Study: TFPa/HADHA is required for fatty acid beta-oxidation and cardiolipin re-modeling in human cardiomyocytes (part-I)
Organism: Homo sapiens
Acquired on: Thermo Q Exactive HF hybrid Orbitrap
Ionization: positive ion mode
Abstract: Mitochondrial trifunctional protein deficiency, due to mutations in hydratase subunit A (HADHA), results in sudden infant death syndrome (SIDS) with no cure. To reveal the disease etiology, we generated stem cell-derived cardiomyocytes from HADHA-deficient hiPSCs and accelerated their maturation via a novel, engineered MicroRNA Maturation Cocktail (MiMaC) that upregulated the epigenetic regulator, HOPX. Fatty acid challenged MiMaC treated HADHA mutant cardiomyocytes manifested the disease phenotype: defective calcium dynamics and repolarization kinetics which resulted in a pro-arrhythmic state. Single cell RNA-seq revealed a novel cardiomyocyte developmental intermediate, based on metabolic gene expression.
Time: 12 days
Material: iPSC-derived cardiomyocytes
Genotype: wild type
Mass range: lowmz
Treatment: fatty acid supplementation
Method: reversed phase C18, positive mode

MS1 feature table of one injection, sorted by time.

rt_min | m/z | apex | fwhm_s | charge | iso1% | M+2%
8.63 | 217.9682 | 1.7e5 | 16 | - | - | -
8.64 | 214.0323 | 4.6e5 | 2 | - | - | -
8.64 | 283.8398 | 1.7e5 | 3 | - | - | -
8.65 | 213.1910 | 2.6e5 | 17 | - | - | -
8.65 | 196.1800 | 1.9e5 | 7 | - | - | -
8.65 | 279.1735 | 2.4e5 | 9 | - | - | -
8.68 | 227.2063 | 2.0e5 | 29 | - | - | -
8.69 | 225.2093 | 6.1e5 | 96 | - | - | -
8.69 | 218.9198 | 2.6e5 | 77 | - | - | -
8.70 | 214.9550 | 1.8e5 | 4 | - | - | -
8.72 | 636.6651 | 1.8e5 | 4 | 1 | 55 | -
8.73 | 130.1533 | 2.2e5 | 12 | - | - | -
8.76 | 196.1802 | 1.8e5 | 7 | - | - | -
8.77 | 797.7850 | 2.2e5 | 5 | 1 | 67 | -
8.77 | 131.1562 | 2.0e5 | 13 | - | - | -
8.78 | 135.0838 | 5.2e5 | 38 | - | - | -
8.78 | 612.5926 | 1.7e5 | 6 | - | - | -
8.78 | 142.0040 | 2.2e5 | 37 | - | - | -
8.78 | 214.1458 | 1.9e5 | 6 | - | - | -
8.78 | 210.3152 | 1.8e5 | 5 | - | - | -
8.78 | 217.9664 | 1.7e5 | 9 | - | - | -
8.79 | 214.1053 | 5.0e5 | 20 | - | - | -
8.79 | 214.0705 | 3.3e5 | 3 | - | - | -
8.79 | 214.1484 | 2.1e5 | 4 | - | - | -
8.80 | 121.0285 | 2.9e5 | 22 | - | - | -
8.80 | 198.1767 | 2.7e5 | 38 | - | - | -
8.80 | 1055.2968 | 1.9e5 | 3 | 1 | 71 | 59
8.80 | 130.1533 | 2.3e5 | 16 | - | - | -
8.81 | 129.1023 | 6.8e5 | 13 | - | - | -
8.81 | 130.1613 | 5.9e5 | 11 | - | - | -
8.81 | 214.0333 | 3.9e5 | 6 | - | - | -
8.83 | 887.6887 | 2.1e6 | 3 | 1 | 68 | 18
8.83 | 903.6618 | 4.1e5 | 3 | 1 | 60 | 29
8.83 | 967.8299 | 1.9e5 | 5 | - | - | -
8.84 | 910.7591 | 6.3e5 | 4 | - | - | -
8.84 | 952.8108 | 3.5e5 | 4 | 1 | 70 | -
8.85 | 966.8260 | 2.9e5 | 4 | - | - | -
8.85 | 304.2120 | 2.0e5 | 3 | - | - | -
8.85 | 214.9552 | 1.9e5 | 4 | - | - | -
8.85 | 213.2296 | 1.7e5 | 11 | - | - | -
8.86 | 214.1088 | 3.3e5 | 9 | - | - | -
8.86 | 909.7444 | 7.5e5 | 5 | - | - | -
8.86 | 573.4877 | 6.4e5 | 6 | 1 | 38 | -
8.86 | 911.7660 | 4.4e5 | 4 | - | - | -
8.86 | 623.5037 | 3.4e5 | 7 | 1 | 51 | -
8.86 | 865.7059 | 2.4e5 | 3 | 1 | 34 | -
8.86 | 980.7542 | 2.0e5 | 4 | 1 | 63 | -
8.86 | 415.2115 | 1.9e5 | 9 | - | - | -
8.86 | 220.6795 | 1.7e5 | 4 | - | - | -
8.87 | 601.5100 | 1.3e6 | 5 | 1 | 20 | -
8.87 | 197.0808 | 4.6e5 | 4 | - | - | -
8.87 | 760.5850 | 2.9e5 | 5 | 1 | 38 | -
8.88 | 532.4392 | 4.3e5 | 15 | - | - | -
8.88 | 301.1946 | 1.8e5 | 4 | - | - | -
8.89 | 663.4538 | 2.8e5 | 10 | - | - | -
8.89 | 192.0736 | 1.9e5 | 9 | - | - | -
8.90 | 214.0321 | 3.5e5 | 4 | - | - | -
8.90 | 210.0842 | 2.0e5 | 20 | - | - | -
8.91 | 149.0173 | 5.0e5 | 6 | - | - | -
8.91 | 393.2901 | 4.3e5 | 91 | 1 | 13 | -
8.91 | 331.2480 | 2.2e5 | 6 | - | - | -
8.91 | 213.2317 | 2.1e5 | 4 | - | - | -
8.91 | 214.9530 | 2.1e5 | 4 | - | - | -
8.92 | 350.2542 | 2.8e5 | 48 | - | - | -
8.93 | 730.6495 | 2.4e5 | 3 | 1 | 49 | -
8.93 | 338.3416 | 2.5e5 | 25 | - | - | -
8.93 | 409.3829 | 2.5e5 | 4 | 1 | 21 | -
8.93 | 149.0299 | 2.4e5 | 4 | - | - | -
8.93 | 196.1796 | 1.7e5 | 4 | - | - | -
8.95 | 196.1591 | 1.8e5 | 10 | - | - | -
8.95 | 797.7853 | 1.7e5 | 4 | 1 | 70 | -
8.96 | 1014.8098 | 2.2e5 | 3 | 1 | 64 | -
8.96 | 187.0616 | 8.4e5 | 228 | - | - | -
8.98 | 625.5188 | 4.2e5 | 5 | 1 | 49 | -
8.98 | 437.3456 | 2.5e5 | 20 | - | - | -
8.99 | 124.0870 | 3.7e5 | 47 | - | - | -
9.01 | 135.0838 | 5.2e5 | 5 | - | - | -
9.01 | 432.2378 | 2.3e5 | 3 | - | - | -
9.01 | 187.0575 | 5.5e5 | 225 | - | - | -
9.01 | 279.1735 | 2.7e5 | 15 | - | - | -
9.01 | 196.1801 | 1.8e5 | 4 | - | - | -
9.02 | 750.5575 | 2.3e5 | 16 | - | - | -
9.02 | 214.9517 | 1.8e5 | 4 | - | - | -
9.03 | 214.0321 | 4.1e5 | 2 | - | - | -
9.04 | 214.9543 | 2.1e5 | 5 | - | - | -
9.04 | 213.2303 | 1.9e5 | 5 | - | - | -
9.04 | 429.2403 | 1.8e5 | 11 | - | - | -
9.04 | 214.0670 | 1.7e5 | 3 | - | - | -
9.04 | 626.6081 | 2.3e5 | 7 | 1 | 51 | -
9.05 | 130.1658 | 2.6e5 | 3 | - | - | -
9.05 | 303.1470 | 2.4e5 | 10 | - | - | -
9.05 | 227.2064 | 1.8e5 | 12 | - | - | -
9.06 | 239.2246 | 1.9e5 | 3 | - | - | -
9.06 | 149.0310 | 2.1e5 | 8 | - | - | -
9.06 | 218.9198 | 1.8e5 | 11 | - | - | -
9.09 | 317.1148 | 5.6e5 | 16 | 1 | 11 | -
9.09 | 216.9227 | 5.3e5 | 13 | - | - | -
9.09 | 226.9513 | 4.2e5 | 11 | - | - | -
9.09 | 435.3218 | 3.9e5 | 20 | - | - | -
9.09 | 579.2927 | 3.7e5 | 9 | - | - | -
9.09 | 691.4183 | 2.9e5 | 3 | 1 | 39 | -
9.11 | 214.0705 | 2.7e5 | 9 | - | - | -
9.11 | 130.1532 | 2.3e5 | 8 | - | - | -
9.11 | 196.1592 | 1.9e5 | 9 | - | - | -
9.11 | 213.1910 | 2.2e5 | 18 | - | - | -
9.13 | 850.7069 | 4.0e5 | 4 | 1 | 67 | -
9.13 | 190.0500 | 1.9e5 | 2 | - | - | -
9.16 | 798.7889 | 2.7e5 | 6 | - | - | -
9.16 | 706.6496 | 2.4e5 | 5 | - | - | -
9.16 | 537.3947 | 1.7e5 | 6 | - | - | -
9.16 | 214.1018 | 9.8e5 | 56 | - | - | -
9.16 | 409.3827 | 3.4e5 | 6 | 1 | 17 | -
9.16 | 130.1642 | 2.7e5 | 22 | - | - | -
9.16 | 214.1121 | 1.8e5 | 8 | - | - | -
9.17 | 214.1474 | 1.8e5 | 10 | - | - | -
9.18 | 797.7855 | 5.8e5 | 6 | - | - | -
9.18 | 135.0838 | 5.1e5 | 7 | - | - | -
9.18 | 210.0842 | 1.9e5 | 9 | - | - | -
9.18 | 371.2404 | 2.9e5 | 20 | - | - | -
9.18 | 799.7984 | 2.2e5 | 4 | 1 | 26 | -
9.18 | 186.0544 | 2.1e5 | 4 | - | - | -
9.19 | 130.1543 | 2.4e5 | 4 | - | - | -
9.19 | 450.3579 | 1.8e5 | 21 | - | - | -
9.20 | 236.1676 | 1.0e6 | 16 | - | - | -
9.20 | 129.1023 | 6.5e5 | 32 | - | - | -
9.20 | 663.4536 | 2.4e5 | 7 | - | - | -
9.20 | 623.5036 | 2.2e5 | 4 | 1 | 55 | -
9.20 | 573.4879 | 2.1e5 | 5 | 1 | 26 | -
9.20 | 157.1165 | 1.8e5 | 3 | - | - | -
9.21 | 480.3956 | 2.2e5 | 7 | - | - | -
9.22 | 757.6129 | 1.6e6 | 5 | 1 | 60 | 18
9.22 | 844.7201 | 2.3e5 | 3 | 1 | 70 | -
9.22 | 760.5843 | 2.0e5 | 5 | - | - | -
9.22 | 892.7385 | 2.8e5 | 6 | 1 | 57 | -
9.22 | 918.7543 | 2.7e5 | 11 | 1 | 93 | -
9.22 | 213.2288 | 1.8e5 | 6 | - | - | -
9.23 | 149.0166 | 2.5e5 | 7 | - | - | -
9.24 | 214.0353 | 2.1e5 | 3 | - | - | -
9.25 | 600.5069 | 1.7e6 | 7 | - | - | -
9.25 | 214.1088 | 2.3e5 | 7 | - | - | -
9.25 | 217.9671 | 1.9e5 | 12 | - | - | -
9.26 | 627.5348 | 1.2e6 | 7 | - | - | -
9.26 | 817.7112 | 3.5e5 | 9 | 1 | 38 | -
9.26 | 190.0500 | 2.3e5 | 3 | - | - | -
9.26 | 713.5508 | 2.1e5 | 3 | - | - | -
9.26 | 953.8067 | 1.9e5 | 5 | - | - | -
9.26 | 217.9695 | 1.8e5 | 5 | - | - | -
9.27 | 125.1074 | 4.4e5 | 65 | - | - | -
9.27 | 671.5035 | 1.9e5 | 3 | - | - | -
9.28 | 907.7287 | 1.5e6 | 5 | - | - | -
9.28 | 197.0808 | 1.1e6 | 4 | 1 | 11 | -
9.28 | 936.7804 | 7.3e5 | 4 | 1 | 46 | 24
9.28 | 816.7081 | 5.6e5 | 9 | - | - | -
9.28 | 628.5379 | 5.4e5 | 6 | - | - | -
9.28 | 842.7233 | 4.7e5 | 16 | 1 | 58 | -
9.28 | 922.7624 | 3.6e5 | 5 | 1 | 67 | -
9.28 | 220.1754 | 2.8e5 | 4 | - | - | -
9.28 | 921.7444 | 2.5e5 | 4 | - | - | -
9.28 | 535.3782 | 2.2e5 | 3 | - | - | -
9.28 | 399.2530 | 2.1e5 | 3 | - | - | -
9.28 | 441.2999 | 2.0e5 | 3 | - | - | -
9.28 | 220.4263 | 1.9e5 | 5 | - | - | -
9.28 | 220.1820 | 1.8e5 | 4 | - | - | -
9.28 | 781.6130 | 1.8e5 | 3 | 1 | 68 | -
9.28 | 455.3155 | 1.7e5 | 3 | - | - | -
9.29 | 908.7468 | 1.8e6 | 5 | 1 | 65 | 25
9.29 | 964.8117 | 1.2e6 | 5 | 1 | 82 | 27
9.29 | 901.6472 | 2.9e5 | 5 | 1 | 61 | 23
9.29 | 467.3160 | 2.4e5 | 3 | 1 | 31 | -
9.29 | 419.3155 | 2.8e5 | 21 | - | - | -
9.29 | 304.2095 | 2.2e5 | 4 | - | - | -
9.29 | 603.4408 | 2.2e5 | 4 | 1 | 28 | -
9.29 | 645.4877 | 1.8e5 | 3 | 1 | 31 | -
9.30 | 135.0838 | 4.9e5 | 8 | - | - | -
9.31 | 196.1590 | 1.8e5 | 5 | - | - | -
9.31 | 625.5192 | 2.4e5 | 5 | 1 | 52 | -
9.32 | 944.7706 | 8.1e5 | 5 | 1 | 74 | -
9.32 | 970.7860 | 3.3e5 | 5 | - | - | -
9.32 | 825.8170 | 2.8e5 | 6 | 1 | 84 | -
9.32 | 972.7917 | 2.4e5 | 3 | 1 | 22 | -
9.32 | 740.6763 | 2.4e5 | 3 | 1 | 56 | -
9.33 | 149.0303 | 2.0e5 | 7 | - | - | -
9.34 | 213.2312 | 1.8e5 | 4 | - | - | -
9.34 | 214.9522 | 1.7e5 | 11 | - | - | -
9.35 | 949.7250 | 2.9e5 | 5 | 1 | 61 | 17
9.35 | 640.6238 | 2.8e5 | 7 | - | - | -
9.35 | 971.7872 | 2.7e5 | 4 | - | - | -
9.35 | 149.0162 | 2.3e5 | 4 | - | - | -
9.35 | 437.3455 | 1.9e5 | 8 | - | - | -
9.35 | 946.7762 | 1.7e5 | 6 | - | - | -
9.36 | 139.1230 | 4.9e5 | 148 | - | - | -
9.37 | 766.6918 | 3.3e5 | 5 | 1 | 57 | -
9.37 | 214.1454 | 1.7e5 | 4 | - | - | -
9.37 | 214.0316 | 4.1e5 | 2 | - | - | -
9.37 | 131.1561 | 1.9e5 | 3 | - | - | -
9.37 | 206.8940 | 1.9e5 | 8 | - | - | -
9.38 | 213.1618 | 3.6e5 | 2 | - | - | -
9.38 | 450.3579 | 1.9e5 | 9 | - | - | -
9.39 | 868.7391 | 5.9e5 | 8 | 1 | 64 | 24
9.39 | 873.6939 | 3.1e5 | 7 | 1 | 66 | -
9.39 | 832.6969 | 6.9e5 | 4 | 1 | 75 | 28
9.39 | 129.1023 | 5.8e5 | 4 | - | - | -
9.40 | 227.2064 | 1.9e5 | 7 | - | - | -
9.41 | 317.1148 | 5.5e5 | 33 | - | - | -
9.42 | 792.7076 | 8.4e5 | 6 | 1 | 51 | 13
9.42 | 124.0870 | 3.0e5 | 15 | - | - | -
9.43 | 797.6631 | 3.7e5 | 6 | 1 | 59 | -
9.44 | 130.1545 | 1.9e5 | 3 | - | - | -
9.44 | 218.9199 | 1.9e5 | 12 | - | - | -
9.45 | 303.1470 | 2.3e5 | 10 | - | - | -
9.45 | 825.8166 | 2.2e5 | 7 | - | - | -
9.46 | 198.1767 | 2.9e5 | 16 | - | - | -
9.46 | 149.0164 | 2.5e5 | 6 | - | - | -
9.47 | 899.7102 | 3.9e5 | 10 | 1 | 57 | -
9.47 | 797.7853 | 3.2e5 | 4 | 1 | 77 | -
9.47 | 579.2928 | 2.9e5 | 14 | - | - | -
9.47 | 196.1794 | 1.9e5 | 5 | - | - | -
9.47 | 691.4182 | 1.7e5 | 5 | - | - | -
9.47 | 149.0299 | 2.5e5 | 6 | - | - | -
9.48 | 130.1615 | 5.5e5 | 4 | - | - | -
9.48 | 279.1736 | 2.5e5 | 5 | - | - | -
9.49 | 214.0704 | 1.7e5 | 2 | - | - | -
9.49 | 925.7257 | 9.6e5 | 6 | 1 | 73 | 29
9.49 | 990.8491 | 2.6e5 | 6 | 1 | 75 | 25
9.50 | 214.0343 | 3.7e5 | 3 | - | - | -
9.50 | 1005.8662 | 2.0e5 | 3 | - | - | -
9.50 | 210.0583 | 1.9e5 | 4 | - | - | -
9.50 | 1004.8624 | 1.9e5 | 5 | - | - | -
9.51 | 214.0740 | 4.3e5 | 23 | - | - | -
9.52 | 149.0301 | 2.6e5 | 10 | - | - | -
9.52 | 196.1800 | 1.7e5 | 6 | - | - | -
9.54 | 894.7549 | 9.3e5 | 10 | 1 | 64 | -
9.54 | 493.4083 | 4.9e5 | 49 | 1 | 12 | -
9.54 | 663.4535 | 2.4e5 | 3 | - | - | -
9.54 | 603.5280 | 2.2e5 | 5 | - | - | -
9.55 | 601.5191 | 1.6e6 | 6 | - | - | -
9.55 | 845.7422 | 1.2e6 | 7 | 1 | 32 | -
9.55 | 279.1772 | 3.6e5 | 155 | - | - | -
9.55 | 888.8004 | 2.1e5 | 3 | - | - | -
9.56 | 124.0870 | 3.4e5 | 52 | - | - | -
9.56 | 750.6972 | 2.9e5 | 4 | - | - | -
9.56 | 996.8016 | 2.8e5 | 5 | 1 | 76 | -
9.56 | 465.3769 | 1.8e5 | 4 | - | - | -
9.56 | 142.9964 | 1.8e5 | 9 | - | - | -
9.57 | 132.1657 | 1.9e5 | 3 | - | - | -
9.57 | 217.9666 | 1.8e5 | 6 | - | - | -
9.57 | 279.1735 | 3.1e5 | 4 | - | - | -
9.57 | 198.1768 | 2.7e5 | 43 | - | - | -
9.57 | 928.8311 | 1.7e5 | 8 | 1 | 74 | -
9.58 | 844.7392 | 1.6e6 | 10 | - | - | -
9.58 | 946.7860 | 1.4e6 | 6 | 1 | 75 | 28
9.58 | 602.5220 | 7.5e5 | 7 | - | - | -
9.58 | 914.8167 | 3.1e5 | 8 | 1 | 55 | -
9.59 | 940.8326 | 2.8e5 | 5 | 1 | 75 | -
9.60 | 871.7579 | 1.6e6 | 6 | - | - | -
9.60 | 818.7236 | 1.4e6 | 8 | 1 | 59 | 18
9.60 | 627.5348 | 7.6e5 | 5 | 1 | 43 | 20
9.60 | 464.3733 | 4.2e5 | 65 | - | - | -
9.60 | 688.6037 | 4.0e5 | 4 | 1 | 42 | -
9.60 | 654.6394 | 4.0e5 | 6 | 1 | 42 | -
9.60 | 599.5035 | 3.1e5 | 7 | - | - | -
9.60 | 369.3518 | 2.8e5 | 7 | 1 | 24 | -
9.60 | 850.6980 | 2.8e5 | 13 | - | - | -
9.60 | 974.8087 | 2.5e5 | 3 | - | - | -
9.60 | 873.7657 | 2.3e5 | 3 | - | - | -
9.61 | 409.3829 | 1.2e6 | 5 | 1 | 33 | -
9.61 | 823.6787 | 3.7e5 | 13 | 1 | 57 | -
9.61 | 415.2115 | 1.8e5 | 7 | - | - | -
9.61 | 192.0736 | 1.8e5 | 6 | - | - | -
9.61 | 214.1087 | 2.4e5 | 18 | - | - | -
9.61 | 214.1458 | 1.7e5 | 9 | - | - | -
9.62 | 966.8485 | 5.4e5 | 5 | 1 | 81 | 35
9.62 | 708.6655 | 3.2e5 | 4 | 1 | 52 | -
9.62 | 954.8459 | 1.9e5 | 6 | - | - | -
9.62 | 682.6491 | 1.7e5 | 4 | - | - | -
9.62 | 924.7975 | 3.5e5 | 5 | 1 | 74 | -
9.62 | 304.2123 | 2.2e5 | 3 | - | - | -
9.63 | 130.1616 | 6.0e5 | 4 | - | - | -
9.63 | 214.0324 | 3.9e5 | 2 | - | - | -
9.63 | 980.8642 | 3.5e5 | 5 | 1 | 81 | -
9.64 | 381.2831 | 9.9e5 | 131 | 1 | 14 | -
9.64 | 338.2326 | 6.8e5 | 130 | 1 | 21 | -
9.64 | 323.1966 | 6.6e5 | 43 | - | - | -
9.64 | 903.7324 | 4.2e5 | 4 | - | - | -
9.64 | 353.2518 | 3.2e5 | 37 | - | - | -
9.64 | 917.6991 | 2.4e5 | 2 | 1 | 73 | -
9.64 | 213.1615 | 2.3e5 | 3 | - | - | -
9.64 | 151.0288 | 2.0e5 | 2 | - | - | -
9.66 | 130.1533 | 2.7e5 | 19 | - | - | -
9.66 | 214.9522 | 2.5e5 | 4 | - | - | -
9.66 | 213.2316 | 2.3e5 | 6 | - | - | -
9.67 | 151.0275 | 2.5e5 | 22 | - | - | -
9.68 | 142.0040 | 2.4e5 | 13 | - | - | -
9.68 | 301.1946 | 1.9e5 | 3 | - | - | -
9.68 | 217.9699 | 1.8e5 | 6 | - | - | -
9.68 | 149.0163 | 2.7e5 | 5 | - | - | -
9.68 | 227.2064 | 2.4e5 | 14 | - | - | -
9.69 | 211.1936 | 7.8e5 | 64 | - | - | -
9.69 | 825.8176 | 5.5e5 | 6 | 1 | 68 | -
9.69 | 190.0499 | 1.9e5 | 5 | - | - | -
9.69 | 429.2403 | 1.7e5 | 3 | - | - | -
9.70 | 972.8018 | 1.3e6 | 6 | 1 | 73 | -
9.70 | 130.1622 | 6.0e5 | 2 | - | - | -
9.70 | 999.8189 | 2.3e5 | 3 | 1 | 66 | -
9.70 | 130.1540 | 1.8e5 | 4 | - | - | -
9.70 | 158.9641 | 1.8e5 | 5 | - | - | -
9.72 | 977.7572 | 7.2e5 | 6 | 1 | 79 | -
9.72 | 974.8092 | 4.7e5 | 6 | - | - | -
9.72 | 214.0297 | 4.2e5 | 3 | - | - | -
9.72 | 990.8476 | 2.6e5 | 3 | 1 | 70 | -
9.72 | 992.8614 | 2.5e5 | 5 | - | - | -
9.72 | 218.9199 | 2.0e5 | 13 | - | - | -
9.73 | 925.7259 | 1.1e6 | 5 | 1 | 63 | -
9.73 | 214.1088 | 2.3e5 | 4 | - | - | -
9.73 | 950.8106 | 2.1e5 | 3 | - | - | -
9.73 | 929.7475 | 1.7e5 | 4 | - | - | -
9.74 | 951.7413 | 1.4e6 | 6 | 1 | 65 | -
9.74 | 132.1383 | 9.0e5 | 65 | 1 | 7 | -
9.74 | 819.7268 | 1.8e5 | 2 | - | - | -
9.74 | 303.1470 | 2.2e5 | 14 | - | - | -
9.74 | 214.0673 | 1.8e5 | 4 | - | - | -
9.75 | 135.0838 | 5.8e5 | 20 | - | - | -
9.75 | 130.1533 | 2.3e5 | 8 | - | - | -
9.76 | 214.0336 | 2.0e5 | 10 | - | - | -
9.77 | 216.9227 | 5.4e5 | 55 | - | - | -
9.77 | 210.0584 | 2.0e5 | 10 | - | - | -
9.77 | 823.6784 | 2.0e5 | 4 | - | - | -
9.77 | 537.3947 | 1.8e5 | 2 | - | - | -
9.77 | 239.2247 | 1.7e5 | 14 | - | - | -
9.78 | 279.1770 | 3.3e5 | 10 | - | - | -
9.78 | 914.8156 | 2.2e5 | 4 | 1 | 78 | -
9.78 | 218.0844 | 2.1e5 | 7 | - | - | -
9.78 | 844.7393 | 2.0e6 | 5 | 1 | 68 | 23
9.78 | 849.6945 | 1.1e6 | 4 | 1 | 49 | 21
9.78 | 226.9513 | 4.9e5 | 37 | - | - | -
9.78 | 714.6189 | 3.0e5 | 4 | 1 | 62 | -
9.78 | 826.8200 | 2.5e5 | 3 | - | - | -
9.78 | 432.2382 | 2.2e5 | 6 | - | - | -
9.78 | 853.8480 | 2.2e5 | 4 | 1 | 57 | -
9.78 | 210.0842 | 2.0e5 | 4 | - | - | -
9.78 | 196.1798 | 1.9e5 | 3 | - | - | -
9.79 | 875.7099 | 1.3e6 | 7 | 1 | 61 | 21
9.79 | 130.1612 | 7.1e5 | 16 | - | - | -
9.79 | 998.8161 | 2.6e5 | 5 | - | - | -
9.80 | 225.2093 | 5.8e5 | 57 | - | - | -
9.80 | 579.2928 | 2.8e5 | 13 | - | - | -
9.81 | 940.8326 | 2.6e5 | 5 | 1 | 64 | -
9.81 | 214.0298 | 2.4e5 | 5 | - | - | -
9.81 | 768.7077 | 1.0e6 | 5 | 1 | 47 | 12
9.81 | 773.6629 | 4.1e5 | 4 | 1 | 56 | 13
9.81 | 954.8474 | 2.1e5 | 6 | 1 | 59 | -
9.81 | 969.7280 | 1.9e5 | 5 | - | - | -
9.83 | 668.6553 | 2.6e5 | 8 | - | - | -
9.83 | 153.1386 | 2.4e5 | 22 | - | - | -
9.83 | 214.1100 | 1.8e5 | 3 | - | - | -
9.83 | 196.1590 | 1.8e5 | 22 | - | - | -
9.84 | 214.1472 | 1.9e5 | 10 | - | - | -
9.85 | 903.7323 | 9.3e5 | 4 | 1 | 22 | -
9.85 | 799.6786 | 6.8e5 | 6 | 1 | 54 | 26
9.85 | 917.6996 | 4.5e5 | 5 | 1 | 48 | -
9.85 | 952.8283 | 3.3e5 | 5 | - | - | -
9.85 | 864.8013 | 2.9e5 | 4 | - | - | -
9.85 | 1018.8792 | 2.7e5 | 7 | 1 | 81 | -
9.85 | 138.0914 | 2.7e5 | 4 | - | - | -
9.85 | 982.8698 | 1.9e5 | 3 | - | - | -
9.85 | 669.6587 | 1.8e5 | 2 | - | - | -
9.85 | 959.6844 | 1.7e5 | 3 | - | - | -
9.85 | 878.8160 | 1.7e5 | 6 | 1 | 77 | -
9.87 | 214.1018 | 1.1e6 | 41 | - | - | -
9.87 | 129.1023 | 6.8e5 | 40 | - | - | -
9.87 | 142.0040 | 2.5e5 | 5 | - | - | -
9.87 | 149.0160 | 2.2e5 | 4 | - | - | -
9.87 | 953.8362 | 1.8e5 | 5 | - | - | -
9.88 | 966.8487 | 1.2e6 | 4 | 1 | 67 | 20
9.88 | 980.8637 | 8.0e5 | 5 | 1 | 66 | -
9.88 | 946.7857 | 3.6e5 | 5 | 1 | 62 | -
9.88 | 955.7637 | 3.2e5 | 10 | - | - | -
9.88 | 369.3518 | 3.0e5 | 5 | - | - | -
9.88 | 978.8471 | 2.8e5 | 4 | 1 | 56 | -
9.89 | 992.8644 | 1.0e6 | 6 | 1 | 68 | 26
9.89 | 1006.8800 | 6.0e5 | 5 | 1 | 74 | 30
9.89 | 951.8159 | 5.6e5 | 6 | - | - | -
9.89 | 943.7154 | 4.5e5 | 6 | 1 | 55 | -
9.89 | 601.5188 | 2.9e5 | 2 | - | - | -
9.89 | 210.0842 | 2.2e5 | 4 | - | - | -
9.89 | 964.8295 | 2.1e5 | 3 | - | - | -
9.89 | 1025.8348 | 2.1e5 | 3 | - | - | -
9.89 | 973.8046 | 1.9e5 | 5 | - | - | -
9.89 | 892.8233 | 1.7e5 | 3 | - | - | -
9.90 | 213.1593 | 5.8e5 | 4 | - | - | -
9.90 | 158.1539 | 1.9e5 | 4 | - | - | -
9.91 | 876.7977 | 2.2e5 | 5 | - | - | -
9.91 | 890.8177 | 8.5e5 | 5 | 1 | 55 | -
9.91 | 135.0838 | 5.9e5 | 17 | - | - | -
9.91 | 125.1074 | 5.2e5 | 84 | - | - | -
9.91 | 904.8323 | 4.6e5 | 5 | 1 | 65 | 15
9.91 | 1024.8326 | 2.2e5 | 5 | - | - | -
9.91 | 227.2064 | 1.8e5 | 4 | - | - | -
9.92 | 841.6684 | 2.3e5 | 4 | 1 | 31 | -
9.92 | 579.2932 | 1.9e5 | 5 | 1 | 24 | -
